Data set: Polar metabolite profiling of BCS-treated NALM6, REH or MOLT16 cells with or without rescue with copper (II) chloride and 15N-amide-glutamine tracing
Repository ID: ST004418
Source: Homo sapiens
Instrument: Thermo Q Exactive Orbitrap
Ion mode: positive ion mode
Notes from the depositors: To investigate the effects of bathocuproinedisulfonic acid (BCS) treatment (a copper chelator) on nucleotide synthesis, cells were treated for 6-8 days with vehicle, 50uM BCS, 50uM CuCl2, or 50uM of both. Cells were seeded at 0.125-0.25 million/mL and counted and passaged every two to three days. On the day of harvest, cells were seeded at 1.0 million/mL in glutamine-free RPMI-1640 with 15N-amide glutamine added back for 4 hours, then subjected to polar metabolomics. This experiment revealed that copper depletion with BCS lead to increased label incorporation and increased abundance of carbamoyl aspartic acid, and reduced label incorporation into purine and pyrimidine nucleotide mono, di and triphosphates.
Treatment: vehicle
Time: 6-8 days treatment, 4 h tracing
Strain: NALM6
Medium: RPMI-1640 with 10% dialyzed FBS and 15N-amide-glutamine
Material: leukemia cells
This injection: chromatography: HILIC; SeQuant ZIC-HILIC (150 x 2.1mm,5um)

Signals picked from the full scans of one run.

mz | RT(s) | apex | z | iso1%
400.855 | 1118 | 8.6e4 | - | -
300.896 | 1118 | 6.5e4 | - | -
444.846 | 1118 | 6.4e4 | - | -
250.891 | 1120 | 1.8e5 | - | -
290.883 | 1120 | 1.6e5 | - | -
292.907 | 1120 | 1.6e5 | - | -
186.912 | 1120 | 1.3e5 | - | -
356.854 | 1120 | 1.1e5 | - | -
462.819 | 1120 | 7.0e4 | - | -
322.878 | 1120 | 6.1e4 | - | -
358.878 | 1121 | 9.7e4 | - | -
398.871 | 1121 | 9.1e4 | - | -
464.843 | 1121 | 8.4e4 | - | -
396.846 | 1121 | 8.0e4 | - | -
308.884 | 1121 | 7.9e4 | - | -
570.809 | 1121 | 6.8e4 | - | -
266.896 | 1121 | 6.0e4 | - | -
163.112 | 1124 | 1.8e5 | - | -
119.086 | 1126 | 4.7e5 | - | -
136.022 | 1126 | 4.4e5 | - | -
170.097 | 1126 | 2.2e5 | - | -
551.814 | 1126 | 6.2e4 | - | -
213.160 | 1127 | 1.7e5 | - | -
939.747 | 1127 | 8.6e4 | - | -
147.169 | 1127 | 7.5e4 | - | -
199.144 | 1129 | 1.3e5 | - | -
877.740 | 1129 | 6.6e4 | - | -
140.972 | 1130 | 4.5e5 | - | -
84.963 | 1130 | 1.9e5 | - | -
425.286 | 1130 | 7.5e4 | - | -
162.953 | 1132 | 1.5e5 | - | -
158.097 | 1133 | 4.4e5 | - | -
173.078 | 1133 | 1.2e5 | - | -
84.963 | 1135 | 4.3e5 | - | -
141.139 | 1135 | 2.2e5 | - | -
378.878 | 1135 | 2.2e5 | - | -
420.317 | 1135 | 2.0e5 | - | -
89.107 | 1136 | 3.1e5 | - | -
484.895 | 1136 | 2.4e5 | - | -
72.757 | 1136 | 1.3e5 | - | -
393.289 | 1136 | 1.2e5 | - | -
234.927 | 1137 | 6.0e5 | - | -
128.992 | 1137 | 5.5e5 | - | -
128.941 | 1137 | 3.4e5 | - | -
168.953 | 1137 | 2.8e5 | - | -
781.798 | 1137 | 2.3e5 | - | -
209.973 | 1137 | 2.2e5 | - | -
70.315 | 1137 | 2.0e5 | - | -
70.753 | 1137 | 1.8e5 | - | -
88.022 | 1137 | 1.8e5 | - | -
124.087 | 1139 | 3.1e5 | - | -
812.800 | 1139 | 2.9e5 | - | -
593.330 | 1139 | 2.8e5 | - | -
398.839 | 1139 | 2.8e5 | - | -
129.138 | 1139 | 2.7e5 | - | -
972.714 | 1139 | 2.5e5 | - | -
73.196 | 1139 | 1.8e5 | - | -
268.893 | 1139 | 1.6e5 | - | -
84.081 | 1139 | 1.6e5 | - | -
88.978 | 1139 | 1.4e5 | - | -
100.752 | 1139 | 1.3e5 | - | -
119.086 | 1140 | 6.8e5 | - | -
128.914 | 1140 | 4.9e5 | - | -
297.920 | 1140 | 4.5e5 | - | -
527.887 | 1140 | 4.4e5 | 1 | 56
663.845 | 1140 | 4.1e5 | - | -
526.832 | 1140 | 4.1e5 | - | -
168.954 | 1140 | 3.7e5 | - | -
865.280 | 1140 | 3.3e5 | - | -
286.927 | 1140 | 2.8e5 | - | -
949.261 | 1140 | 2.8e5 | - | -
105.042 | 1140 | 2.7e5 | - | -
540.849 | 1140 | 2.3e5 | - | -
217.104 | 1140 | 1.8e5 | - | -
72.081 | 1140 | 1.6e5 | - | -
465.885 | 1142 | 6.2e5 | - | -
615.810 | 1142 | 5.4e5 | 1 | 64
939.748 | 1142 | 4.7e5 | - | -
531.832 | 1142 | 4.4e5 | - | -
638.794 | 1142 | 3.2e5 | - | -
466.886 | 1142 | 3.1e5 | - | -
317.914 | 1142 | 3.0e5 | - | -
919.736 | 1142 | 3.0e5 | - | -
929.758 | 1142 | 2.8e5 | - | -
991.756 | 1142 | 2.8e5 | - | -
611.865 | 1142 | 2.0e5 | - | -
84.532 | 1142 | 1.5e5 | - | -
128.946 | 1143 | 6.6e5 | - | -
677.808 | 1143 | 6.5e5 | - | -
969.773 | 1143 | 4.7e5 | - | -
234.933 | 1143 | 4.0e5 | - | -
896.282 | 1143 | 4.0e5 | - | -
907.273 | 1143 | 3.9e5 | - | -
613.336 | 1143 | 3.1e5 | - | -
711.752 | 1143 | 3.0e5 | - | -
759.315 | 1143 | 3.0e5 | - | -
311.218 | 1143 | 2.9e5 | - | -
602.348 | 1143 | 2.9e5 | - | -
582.338 | 1143 | 2.7e5 | - | -
77.643 | 1143 | 2.7e5 | - | -
